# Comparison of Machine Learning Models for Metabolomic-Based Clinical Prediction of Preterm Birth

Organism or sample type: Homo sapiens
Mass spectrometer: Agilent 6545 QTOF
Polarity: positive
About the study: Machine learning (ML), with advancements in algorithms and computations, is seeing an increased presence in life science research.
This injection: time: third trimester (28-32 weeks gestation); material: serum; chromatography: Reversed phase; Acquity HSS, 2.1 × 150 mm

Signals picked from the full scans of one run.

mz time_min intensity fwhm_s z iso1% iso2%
580.290 9.89 1.1e3 5 1 33 -
118.086 9.90 2.1e3 20 - - -
381.223 9.90 1.0e3 6 - - -
115.963 9.90 1.0e3 20 - - -
339.213 9.91 2.8e3 3 1 19 -
434.225 9.91 5.5e3 3 1 21 -
271.187 9.91 1.5e3 4 - - -
509.845 9.92 3.9e3 12 2 55 -
651.911 9.92 7.9e2 13 2 48 -
186.956 9.93 1.0e3 19 - - -
512.323 9.93 5.3e3 12 2 51 -
84.960 9.93 1.3e3 18 - - -
141.958 9.94 1.1e3 20 - - -
507.367 9.94 9.7e2 12 2 60 -
317.207 9.94 8.7e2 10 - - -
568.335 9.95 2.4e3 4 1 27 -
89.507 9.95 1.7e3 20 - - -
292.654 9.95 1.4e3 4 2 29 -
373.237 9.95 1.1e3 11 2 39 -
69.994 9.96 4.9e3 19 - - -
280.190 9.96 1.4e3 4 1 22 -
489.338 9.96 4.0e3 8 - - -
310.155 9.96 2.7e3 4 1 24 31
249.182 9.96 1.3e3 8 - - -
315.194 9.96 1.3e3 4 - - -
68.993 9.96 1.3e3 19 - - -
491.313 9.97 1.0e3 9 - - -
194.593 9.97 1.0e3 4 - - -
101.950 9.97 9.7e2 16 - - -
259.168 9.97 8.0e2 5 - - -
304.653 9.97 7.7e2 4 - - -
125.985 9.97 2.4e3 19 - - -
294.205 9.97 2.1e3 3 - - -
718.529 9.97 2.0e3 12 1 43 -
161.096 9.97 1.6e3 4 - - -
651.409 9.97 1.3e3 11 - - -
484.382 9.97 1.1e3 8 1 38 -
393.157 9.97 9.8e2 3 - - -
215.106 9.97 8.7e2 4 - - -
299.161 9.98 3.4e3 4 1 17 -
